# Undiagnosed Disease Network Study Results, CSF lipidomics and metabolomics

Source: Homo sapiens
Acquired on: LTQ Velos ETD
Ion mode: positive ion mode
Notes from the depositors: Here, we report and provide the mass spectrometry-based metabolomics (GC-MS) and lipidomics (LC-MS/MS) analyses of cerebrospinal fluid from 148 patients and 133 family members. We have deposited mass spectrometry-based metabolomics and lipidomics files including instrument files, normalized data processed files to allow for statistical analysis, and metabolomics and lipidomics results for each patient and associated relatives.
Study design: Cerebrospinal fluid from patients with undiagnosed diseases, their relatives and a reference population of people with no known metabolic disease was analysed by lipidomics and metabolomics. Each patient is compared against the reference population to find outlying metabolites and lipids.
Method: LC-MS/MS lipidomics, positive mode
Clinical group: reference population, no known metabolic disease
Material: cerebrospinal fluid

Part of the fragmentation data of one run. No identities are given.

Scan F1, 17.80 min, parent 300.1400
MZ = 129.0084, 171.0484, 186.1443, 211.9382, 214.0489, 219.0837, 240.1603, 241.1158, 245.1118, 256.1876, 264.1477, 272.3227, 282.1987, 283.1135
height = 8, 5, 13, 6, 6, 7, 5, 18, 8, 7, 5, 10, 69, 100

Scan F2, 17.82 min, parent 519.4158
MZ = 311.3815, 387.2507, 393.1217, 407.4537, 445.2494, 459.0538, 461.2948, 463.4048, 475.1544, 477.2353, 483.3318, 487.3652, 501.2986, 502.2611
height = 10, 11, 10, 9, 13, 42, 35, 9, 9, 18, 16, 8, 100, 33

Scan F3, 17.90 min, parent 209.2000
MZ = 123.0680, 133.1380, 135.0581, 139.1705, 148.9862, 151.1065, 153.0760, 163.1981, 167.1723, 177.1472, 181.1552, 182.1978, 191.0090, 192.1110
height = 4, 4, 5, 25, 82, 6, 10, 10, 51, 5, 4, 45, 100, 2

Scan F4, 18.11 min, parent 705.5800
MZ = 184.0684, 185.0762, 186.0721, 686.6342, 687.6685
height = 100, 26, 11, 4, 10

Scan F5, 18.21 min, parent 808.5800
MZ = 184.0198, 185.0472, 186.1232, 725.6965, 726.6757, 790.6855
height = 100, 20, 10, 2, 22, 6

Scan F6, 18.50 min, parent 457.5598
MZ = 121.0356, 122.0255, 384.6904, 397.3513, 399.2656, 439.1952, 440.3604
height = 100, 3, 3, 3, 6, 4, 2

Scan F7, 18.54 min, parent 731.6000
MZ = 184.0737, 185.0774, 186.0780, 237.0798, 238.0802
height = 100, 25, 9, 24, 10

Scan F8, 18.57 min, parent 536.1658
MZ = 147.0662, 149.0453, 167.0559, 221.0851, 223.0644, 239.0958, 281.0521, 299.0626, 326.9668, 341.0188, 344.9775, 355.0708, 359.0298, 415.0382
height = 15, 43, 5, 13, 10, 3, 100, 60, 12, 16, 15, 3, 10, 49

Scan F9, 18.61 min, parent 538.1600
MZ = 147.0661, 149.0452, 151.0417, 281.0518, 282.0524, 283.0491, 299.0620, 300.0630, 301.0599, 328.9644, 343.0162, 346.9747, 361.0266, 417.0353
height = 26, 73, 21, 88, 43, 100, 49, 26, 63, 16, 21, 19, 15, 85

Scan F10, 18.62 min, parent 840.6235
MZ = 478.4366, 526.4178, 655.6120, 657.6350, 755.0193, 755.6406, 780.6259, 781.5224, 782.6319, 783.3513, 804.7490, 805.8054, 806.8323, 822.6824
height = 4, 17, 100, 3, 8, 55, 15, 11, 53, 3, 8, 7, 4, 5

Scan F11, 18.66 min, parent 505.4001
MZ = 221.1677, 281.0247, 282.0458, 283.0233, 299.1576, 343.1494, 417.1022, 418.1536, 445.1755, 461.3462, 487.3736, 488.4404, 497.0355, 505.3928
height = 10, 50, 28, 78, 13, 13, 47, 10, 20, 10, 58, 15, 73, 100

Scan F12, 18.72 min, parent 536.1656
MZ = 147.0658, 149.0450, 167.0557, 221.0847, 223.0640, 239.0956, 281.0516, 299.0620, 326.9665, 341.0182, 344.9768, 355.0702, 359.0289, 415.0372
height = 18, 45, 5, 12, 10, 3, 100, 62, 13, 14, 15, 3, 10, 46

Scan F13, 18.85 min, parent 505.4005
MZ = 356.4241, 365.4445, 375.2194, 385.3153, 431.1386, 443.4751, 447.2243, 461.3708, 464.1994, 473.5703, 487.3544, 488.4868, 497.0663, 505.4065
height = 9, 14, 8, 12, 11, 13, 7, 8, 7, 7, 51, 31, 52, 100

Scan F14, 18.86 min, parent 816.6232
MZ = 184.0181, 478.4174, 502.2979, 631.5247, 675.3784, 688.5475, 757.5318, 758.6042, 780.4808, 781.5446, 797.6862, 798.5579, 799.6359, 807.4133
height = 9, 23, 55, 23, 44, 6, 29, 100, 34, 32, 9, 19, 25, 6

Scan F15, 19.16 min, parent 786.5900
MZ = 184.0879, 185.0220, 186.0773, 311.3178, 656.4719, 710.7432, 726.5348, 727.5177, 728.6512, 743.4208, 750.5054, 768.3658, 769.5186
height = 100, 20, 8, 2, 4, 6, 2, 8, 15, 2, 2, 5, 4

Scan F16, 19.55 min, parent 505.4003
MZ = 253.2562, 309.3620, 391.3004, 421.0821, 429.3861, 445.2239, 446.2576, 447.1661, 463.3371, 487.4434, 488.4447, 496.9814, 497.7728, 505.4077
height = 11, 8, 9, 9, 9, 19, 14, 12, 9, 47, 13, 53, 11, 100

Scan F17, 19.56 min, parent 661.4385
MZ = 437.1888, 493.2513, 549.3143, 605.3771, 661.4391
height = 2, 24, 83, 100, 48

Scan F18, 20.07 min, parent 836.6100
MZ = 184.0495, 185.0574, 186.0803, 478.3532, 479.3686, 579.3508, 580.3544
height = 100, 16, 5, 4, 3, 3, 4

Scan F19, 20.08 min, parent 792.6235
MZ = 104.1070, 124.9993, 184.0737, 250.2538, 262.2535, 280.2636, 478.3292, 479.3292, 630.6167, 651.5361, 774.5828
height = 31, 3, 100, 6, 53, 5, 15, 3, 2, 4, 7

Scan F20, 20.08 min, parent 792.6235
MZ = 184.0851, 478.3848, 479.4169, 612.6646, 614.7473, 630.7149, 651.5970, 663.8657, 664.6662, 733.7064, 734.6855, 756.6387, 757.6751, 774.6828
height = 24, 33, 6, 78, 7, 29, 75, 18, 8, 11, 53, 13, 4, 100

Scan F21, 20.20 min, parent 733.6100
MZ = 184.0838, 185.0456, 186.0657, 714.6391, 715.6725
height = 100, 21, 7, 5, 12

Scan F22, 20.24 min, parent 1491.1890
MZ = 713.5929, 731.5734, 745.6306, 760.5667, 774.5745, 943.6185
height = 2, 48, 3, 67, 8, 100

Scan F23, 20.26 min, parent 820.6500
MZ = 184.0113, 198.1165, 504.3799, 651.5466, 723.6603, 761.5771, 762.6390, 782.5815, 783.5919, 803.7393
height = 30, 3, 5, 5, 2, 7, 27, 100, 23, 4

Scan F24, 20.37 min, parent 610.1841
MZ = 147.0658, 149.0451, 221.0847, 239.0955, 266.9995, 281.0517, 285.0102, 299.0621, 326.9662, 344.9773, 355.0704, 400.9851, 415.0374, 418.9962
height = 5, 14, 32, 8, 12, 21, 20, 11, 3, 3, 100, 16, 10, 4

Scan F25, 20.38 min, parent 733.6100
MZ = 184.0257, 185.0060, 186.0244, 714.5950, 715.6199
height = 100, 27, 7, 5, 11

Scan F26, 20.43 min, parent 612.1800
MZ = 149.0451, 221.0847, 223.0809, 266.9992, 281.0515, 283.0488, 285.0103, 287.0076, 299.0628, 355.0706, 356.0710, 357.0684, 402.9830, 417.0358
height = 21, 37, 15, 11, 16, 13, 17, 14, 11, 64, 37, 100, 20, 13

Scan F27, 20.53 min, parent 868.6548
MZ = 146.9821, 184.0729, 504.3438, 506.3640, 518.1989, 526.3279, 600.5055, 603.5369, 625.5153, 627.5237, 724.5099, 749.5092, 783.5717, 808.5731
height = 100, 22, 41, 38, 21, 85, 25, 29, 43, 23, 23, 37, 21, 30

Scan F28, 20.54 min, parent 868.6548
MZ = 504.3454, 506.4126, 526.3192, 684.5989, 685.6006, 783.5656, 808.5551, 809.4869, 810.6002, 832.6633, 833.5936
height = 9, 4, 16, 2, 3, 23, 33, 14, 100, 9, 7

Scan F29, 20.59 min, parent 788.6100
MZ = 184.0064, 185.0282, 186.0270, 404.3506
height = 100, 24, 9, 5

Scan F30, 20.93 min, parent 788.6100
MZ = 184.0497, 185.0235, 186.0329, 506.2463, 664.5897, 712.6378, 728.4206, 729.6112, 730.7454, 745.5261, 770.6313, 771.6874
height = 100, 27, 8, 3, 3, 3, 3, 6, 4, 3, 3, 6

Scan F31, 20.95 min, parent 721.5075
MZ = 184.1708, 443.1608, 487.5734, 528.1816, 539.6367, 586.9833, 597.5755, 636.6625, 645.2405, 661.4230, 663.5544, 689.7863, 703.5695, 704.5766
height = 38, 27, 20, 34, 23, 19, 59, 81, 24, 100, 59, 30, 72, 20

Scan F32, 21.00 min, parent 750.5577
MZ = 184.0736, 185.0772, 186.0782, 551.3199
height = 100, 23, 6, 2

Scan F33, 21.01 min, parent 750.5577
MZ = 184.0332, 185.0958, 186.1490, 364.3512, 387.3193, 390.2923, 609.7210, 625.6056, 626.6273, 663.6339, 664.6518, 690.7905, 711.6714, 732.5689
height = 100, 16, 3, 5, 3, 4, 4, 12, 11, 13, 6, 3, 3, 5

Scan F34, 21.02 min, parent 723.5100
MZ = 184.1707, 577.6676, 599.5223, 607.5646, 608.5586, 625.6100, 663.4687, 664.5255, 665.5696, 667.4028, 679.3394, 691.6991, 705.5673, 706.5536
height = 3, 3, 37, 5, 4, 3, 45, 100, 4, 4, 3, 3, 20, 22

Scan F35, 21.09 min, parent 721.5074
MZ = 184.1087, 186.1019, 255.3050, 270.0239, 283.1767, 359.1386, 480.2829, 511.7768, 553.5465, 560.4517, 636.4272, 663.1898, 689.8630, 703.7014
height = 100, 8, 17, 12, 10, 8, 14, 18, 8, 7, 10, 9, 6, 5

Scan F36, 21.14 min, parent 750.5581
MZ = 125.0004, 146.9818, 184.0736, 185.0777, 186.0774, 308.2956, 407.9995, 418.3666, 609.4250
height = 3, 2, 100, 21, 6, 2, 2, 2, 2

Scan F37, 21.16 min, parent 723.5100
MZ = 184.1343, 184.9876, 309.2154, 423.3453, 598.6787, 599.6884, 625.6039, 633.7388, 638.7511, 663.5244, 664.5598, 665.5394, 705.4371, 706.6101
height = 30, 10, 10, 13, 20, 39, 14, 13, 13, 51, 69, 13, 100, 74

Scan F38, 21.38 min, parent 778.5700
MZ = 385.3326, 386.3263, 387.3096, 389.3648, 390.3492, 392.3474, 393.3180, 394.3068, 637.7184, 760.6431
height = 15, 31, 22, 13, 34, 70, 100, 52, 3, 45

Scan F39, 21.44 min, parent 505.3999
MZ = 361.3303, 405.4242, 407.3376, 421.0282, 431.3121, 445.2068, 446.2855, 447.2578, 469.2076, 470.2260, 471.1499, 487.3594, 488.2625, 497.2070
height = 10, 13, 13, 18, 16, 14, 11, 35, 18, 8, 8, 76, 61, 100

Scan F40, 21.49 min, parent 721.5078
MZ = 184.0736, 185.0773
height = 100, 12

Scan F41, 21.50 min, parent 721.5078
MZ = 184.0508, 185.0375, 591.4467, 636.3520, 661.4862, 662.8981, 663.5292, 677.3882, 679.1276, 685.7643, 699.5947, 702.8889, 703.5742, 704.4168
height = 100, 10, 11, 18, 21, 12, 15, 7, 7, 8, 8, 8, 41, 7

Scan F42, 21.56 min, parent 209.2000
MZ = 100.0918, 109.1268, 135.1331, 139.1255, 149.0110, 151.0983, 153.0788, 163.1880, 166.9981, 173.1969, 177.1732, 182.2014, 191.0417
height = 10, 2, 5, 33, 72, 4, 5, 4, 46, 5, 4, 48, 100

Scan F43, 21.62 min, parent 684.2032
MZ = 149.0451, 207.0328, 221.0848, 225.0433, 239.0955, 266.9996, 281.0518, 285.0103, 299.0620, 341.0185, 355.0706, 359.0292, 400.9852, 429.0896
height = 25, 10, 43, 22, 11, 9, 18, 14, 9, 100, 60, 59, 16, 36

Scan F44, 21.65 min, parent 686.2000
MZ = 149.0451, 221.0847, 225.0437, 285.0102, 341.0183, 342.0190, 343.0163, 355.0707, 356.0714, 357.0681, 359.0291, 360.0296, 361.0269, 431.0873
height = 42, 57, 31, 19, 93, 52, 100, 51, 24, 56, 52, 34, 61, 36

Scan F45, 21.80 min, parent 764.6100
MZ = 184.1153, 185.0493, 186.0213
height = 100, 23, 8

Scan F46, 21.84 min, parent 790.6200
MZ = 184.0722, 185.0571, 186.0410, 747.5500
height = 100, 26, 10, 4

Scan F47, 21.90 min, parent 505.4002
MZ = 163.0154, 240.7643, 255.1613, 446.2733, 447.2882
height = 32, 13, 14, 36, 100

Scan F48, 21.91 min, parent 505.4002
MZ = 269.3123, 431.2975, 445.2675, 446.5182, 447.3107, 454.2918, 469.4640, 475.8682, 476.8519, 486.4298, 487.4178, 488.3658, 496.9002, 497.5003
height = 6, 5, 13, 29, 100, 4, 5, 7, 6, 6, 30, 14, 31, 14

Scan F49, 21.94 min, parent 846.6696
MZ = 184.1446, 283.2510, 309.3290, 504.3547, 506.3496, 562.4107, 786.7143, 787.6917, 788.6775, 810.7103, 811.7098, 817.3602, 828.6744, 829.7852
height = 4, 3, 2, 32, 8, 2, 5, 10, 100, 19, 11, 4, 6, 5

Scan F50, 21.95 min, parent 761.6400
MZ = 184.0385, 185.0140, 186.0041, 742.6195, 743.6407
height = 100, 20, 4, 10, 8

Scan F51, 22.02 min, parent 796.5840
MZ = 91.0542, 95.0854, 109.1012, 119.0858, 133.1014, 147.1171, 184.0737, 203.1797, 267.2683, 341.3053, 358.3111, 389.3059, 655.5673, 796.5746
height = 3, 6, 3, 4, 3, 2, 73, 4, 3, 4, 3, 3, 83, 100

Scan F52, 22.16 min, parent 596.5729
MZ = 101.1289, 102.0686, 102.1360, 106.0121, 179.0622, 255.0223, 351.7908, 368.3859, 547.5378, 549.9788, 583.7599
height = 94, 94, 89, 88, 88, 85, 77, 100, 79, 90, 94

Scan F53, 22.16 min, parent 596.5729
MZ = 339.4202, 411.3169, 467.4156, 509.5282, 523.4691, 536.3845, 537.4510, 538.4877, 539.2128, 543.5459, 577.5724, 578.4595, 579.5036, 588.2572
height = 12, 14, 19, 16, 23, 23, 14, 59, 18, 13, 29, 48, 100, 13

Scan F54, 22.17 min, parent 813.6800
MZ = 183.9885, 185.0581, 186.0514, 795.6595, 796.5923
height = 100, 24, 9, 28, 10

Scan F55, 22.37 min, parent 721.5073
MZ = 109.1102, 155.1413, 176.8461, 182.1213, 184.0740, 222.8475, 236.8609, 322.9241, 348.8021, 372.1729, 608.5483
height = 21, 21, 27, 22, 100, 27, 23, 27, 26, 28, 24

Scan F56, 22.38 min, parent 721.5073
MZ = 421.3990, 465.1818, 591.3723, 623.3507, 633.3594, 636.4467, 661.4108, 663.4827, 677.9240, 685.2308, 686.0903, 702.9172, 703.6479, 704.4342
height = 26, 36, 32, 26, 27, 68, 100, 98, 27, 42, 29, 48, 68, 93

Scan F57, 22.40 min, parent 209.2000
MZ = 100.0940, 135.0981, 139.1716, 149.0266, 167.0311, 171.8106, 182.1764, 191.0146
height = 10, 4, 30, 75, 40, 2, 48, 100

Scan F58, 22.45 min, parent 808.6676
MZ = 139.0155, 146.9824, 184.0739, 185.0774, 186.0789, 198.0895, 262.2535, 264.2686, 624.5713, 625.5748, 667.6761, 668.6713, 749.5701, 790.4769
height = 6, 5, 47, 10, 6, 100, 6, 3, 3, 25, 9, 5, 8, 4

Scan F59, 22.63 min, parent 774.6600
MZ = 184.0459, 185.0309, 198.0566, 756.6395, 774.6541
height = 100, 10, 83, 11, 7

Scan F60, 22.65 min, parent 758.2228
MZ = 147.0660, 149.0452, 221.0849, 225.0434, 239.0957, 281.0518, 299.0622, 326.9665, 341.0186, 344.9768, 355.0706, 359.0294, 415.0377, 429.0898
height = 18, 52, 47, 24, 12, 100, 58, 11, 70, 14, 41, 42, 53, 15

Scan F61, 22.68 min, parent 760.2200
MZ = 149.0453, 184.0739, 221.0850, 225.0436, 281.0521, 282.0527, 283.0494, 299.0624, 341.0188, 342.0192, 343.0168, 359.0298, 415.0380, 417.0358
height = 76, 30, 58, 30, 100, 43, 36, 58, 62, 32, 35, 33, 33, 35

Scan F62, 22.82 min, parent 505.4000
MZ = 385.2587, 407.3793, 408.4166, 416.9039, 420.9991, 445.3188, 447.3478, 448.2159, 449.7811, 487.3458, 488.3746, 496.7895, 497.4303, 505.3952
height = 8, 50, 11, 6, 9, 15, 10, 7, 6, 62, 25, 31, 9, 100

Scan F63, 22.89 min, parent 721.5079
MZ = 126.1388, 167.1148, 184.0735, 272.3324, 283.2585, 411.0406, 428.9472, 436.8426, 442.0723, 445.7777, 465.0703, 651.3372, 673.2824
height = 35, 41, 100, 40, 44, 37, 40, 44, 37, 49, 44, 40, 45

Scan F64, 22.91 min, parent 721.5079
MZ = 579.2145, 595.4465, 636.4301, 637.1920, 647.2838, 660.8127, 661.5023, 662.9961, 663.7498, 677.1223, 685.4826, 702.9679, 703.6598, 704.5255
height = 16, 17, 23, 14, 15, 18, 67, 53, 44, 25, 33, 41, 100, 57

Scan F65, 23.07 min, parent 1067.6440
MZ = 787.3314, 843.3950, 899.4568, 955.5195, 1011.5834
height = 15, 79, 100, 100, 20

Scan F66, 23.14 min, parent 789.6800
MZ = 184.0694, 185.0585, 186.0396, 733.3239, 771.7020
height = 100, 25, 10, 3, 23

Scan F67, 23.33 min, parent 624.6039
MZ = 197.0998, 239.1900, 258.2618, 340.3644, 408.2065, 437.2253, 564.3989, 566.4335, 568.3719, 582.1806, 588.2508, 606.6916, 607.5317, 615.8210
height = 13, 45, 13, 20, 12, 13, 67, 48, 41, 22, 29, 100, 16, 64

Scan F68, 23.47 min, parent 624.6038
MZ = 353.3112, 410.3825, 492.6738, 529.2180, 539.7569, 540.6044, 564.3367, 565.3871, 566.4139, 588.6480, 596.3345, 606.6035, 607.5679, 616.1187
height = 11, 13, 11, 17, 10, 13, 31, 17, 32, 11, 11, 100, 18, 11

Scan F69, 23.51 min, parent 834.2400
MZ = 149.0452, 184.0736, 221.0849, 239.0950, 281.0518, 282.0526, 285.0087, 299.0625, 341.0190, 355.0702, 356.0701, 357.0684
height = 11, 100, 17, 5, 13, 6, 7, 7, 7, 23, 9, 14

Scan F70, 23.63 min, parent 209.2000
MZ = 100.1366, 139.1034, 149.0014, 163.1870, 167.0415, 168.0304, 182.1972, 191.0556, 192.1729
height = 15, 31, 77, 3, 50, 4, 49, 100, 3

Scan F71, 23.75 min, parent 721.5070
MZ = 90.0657, 103.8703, 156.1212, 192.8379, 236.0536, 303.0239, 411.0595, 457.6586, 538.7339, 607.3914, 615.4225
height = 82, 74, 79, 90, 86, 75, 75, 75, 83, 100, 78

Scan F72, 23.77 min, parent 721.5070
MZ = 465.3889, 591.2333, 595.3042, 601.1034, 636.3690, 660.6644, 661.6123, 662.8213, 663.5295, 665.6085, 685.2994, 702.7993, 703.6991, 704.5923
height = 16, 28, 30, 17, 39, 17, 60, 23, 62, 19, 54, 54, 100, 49

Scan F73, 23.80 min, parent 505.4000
MZ = 175.1965, 239.1700, 253.1245, 351.1390, 386.2369, 389.2934, 407.1380, 445.3261, 447.2136, 463.0269, 468.4204, 487.4016, 488.3825, 496.9359
height = 13, 11, 30, 10, 10, 10, 21, 35, 32, 15, 10, 100, 37, 79

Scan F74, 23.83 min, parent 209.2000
MZ = 100.1086, 139.1110, 149.0255, 153.1275, 166.8863, 168.0335, 173.1879, 182.1985, 191.0391
height = 11, 38, 91, 9, 54, 5, 5, 52, 100

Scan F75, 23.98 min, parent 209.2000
MZ = 100.1208, 139.0858, 149.0117, 152.0701, 153.1466, 163.1987, 167.0287, 173.2220, 182.1460, 182.8452, 189.8961, 191.0682, 206.2319
height = 17, 37, 92, 5, 11, 2, 55, 2, 52, 3, 3, 100, 2

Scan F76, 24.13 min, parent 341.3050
MZ = 81.0955, 83.1066, 85.1032, 95.1044, 97.0901, 109.1284, 123.0935, 137.1025, 151.1248, 249.2829, 267.2670, 285.3021, 323.2503, 341.3013
height = 7, 4, 3, 10, 10, 7, 6, 3, 2, 4, 11, 27, 2, 100

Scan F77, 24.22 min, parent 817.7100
MZ = 184.0478, 185.0218, 186.0611, 371.2315, 739.6675, 757.5783, 758.7571, 759.6732, 798.7526, 799.8454, 800.7257, 801.8002, 817.7196
height = 100, 31, 10, 2, 3, 12, 4, 2, 2, 38, 3, 6, 62

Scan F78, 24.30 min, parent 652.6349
MZ = 310.2919, 368.4354, 378.0196, 519.3755, 567.0302, 576.3323, 592.4998, 593.5677, 594.7426, 595.4713, 616.7410, 634.6155, 635.5189, 644.4334
height = 12, 21, 10, 11, 13, 11, 23, 10, 19, 10, 11, 100, 76, 18

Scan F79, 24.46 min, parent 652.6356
MZ = 309.2843, 521.9902, 547.9850, 565.4464, 576.7367, 592.3697, 593.2648, 594.3231, 595.0803, 596.4007, 616.2737, 634.5870, 635.5053, 644.5344
height = 13, 13, 11, 14, 12, 12, 14, 37, 21, 16, 18, 85, 100, 13

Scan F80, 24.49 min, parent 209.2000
MZ = 139.1245, 149.1193, 151.0445, 152.2015, 163.1680, 166.1710, 167.1124, 173.1727, 191.0709
height = 36, 92, 3, 3, 3, 6, 41, 2, 100

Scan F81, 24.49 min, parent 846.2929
MZ = 147.0659, 149.0452, 167.0553, 184.0738, 207.0328, 209.0121, 221.0848, 225.0434, 239.0957, 281.0519, 295.1039, 299.0621, 355.0705, 369.1222
height = 14, 38, 4, 4, 26, 5, 100, 58, 29, 41, 24, 24, 12, 7

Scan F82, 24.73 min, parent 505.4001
MZ = 253.0563, 282.1067, 329.3436, 391.3700, 417.3162, 421.1319, 445.2565, 447.2584, 448.2178, 469.4630, 487.3815, 488.3290, 496.9359, 497.5565
height = 32, 18, 16, 18, 32, 50, 42, 67, 26, 18, 100, 75, 86, 26

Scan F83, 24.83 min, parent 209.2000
MZ = 139.1090, 149.0792, 151.1736, 152.1684, 153.1989, 163.1107, 167.0798, 181.0716, 191.0446
height = 46, 100, 3, 5, 12, 3, 47, 5, 90

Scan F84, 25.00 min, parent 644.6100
MZ = 343.3337, 371.3901, 427.3159, 459.3566, 526.3977, 557.4034, 584.4973, 586.6547, 607.8488, 608.5802, 609.5842, 626.4618, 627.5255, 635.6037
height = 5, 5, 5, 16, 5, 5, 7, 11, 7, 7, 19, 39, 100, 6

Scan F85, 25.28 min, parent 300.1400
MZ = 168.9764, 184.1387, 199.0522, 215.0187, 226.2797, 240.0471, 241.1271, 242.2485, 258.0974, 268.1171, 271.0463, 282.0390, 283.3187, 284.2903
height = 40, 27, 24, 25, 24, 26, 24, 21, 20, 17, 16, 100, 99, 12

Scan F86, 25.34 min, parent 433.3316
MZ = 85.0987, 99.0935, 127.1111, 141.1443, 149.0275, 275.1196, 289.1152, 293.1621, 307.1889, 320.9569, 373.1150, 375.1436, 415.3302, 416.2615
height = 40, 17, 70, 72, 19, 100, 94, 19, 25, 11, 8, 7, 12, 22

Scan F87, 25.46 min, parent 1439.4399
MZ = 893.5359, 1051.4110, 1054.7974, 1186.7737, 1296.8636, 1321.7855, 1325.4755, 1354.7355, 1367.8971, 1376.9220, 1380.9358, 1386.1305, 1394.0125, 1410.5448
height = 58, 66, 37, 40, 39, 52, 86, 90, 78, 100, 39, 55, 53, 73

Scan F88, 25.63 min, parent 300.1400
MZ = 107.1459, 137.0171, 171.0319, 214.0308, 240.1258, 241.0465, 242.2050, 245.2164, 254.2839, 258.1278, 258.9456, 265.2946, 282.2180, 283.1842
height = 21, 22, 11, 12, 35, 22, 19, 11, 12, 21, 14, 22, 70, 100

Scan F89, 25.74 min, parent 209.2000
MZ = 113.0445, 139.1243, 149.0036, 151.1503, 152.1756, 163.2097, 166.1977, 167.0577, 181.0621, 182.2018, 191.0099, 191.9979
height = 2, 30, 100, 5, 4, 4, 9, 56, 3, 49, 81, 4

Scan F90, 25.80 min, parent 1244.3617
MZ = 685.6158, 896.9012, 938.1984, 1160.0073, 1160.8711, 1184.8787, 1185.9984, 1187.7330, 1196.8427, 1208.9495, 1210.8483, 1226.8627, 1227.8717, 1228.4985
height = 19, 17, 26, 35, 27, 20, 41, 31, 27, 49, 23, 100, 72, 21

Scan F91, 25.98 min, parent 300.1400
MZ = 133.0208, 161.0540, 168.0325, 191.2131, 216.1305, 237.2248, 239.2374, 240.1209, 245.0738, 254.1136, 258.8486, 272.0941, 282.2817, 283.2143
height = 7, 7, 6, 12, 6, 6, 6, 25, 16, 6, 12, 15, 22, 100
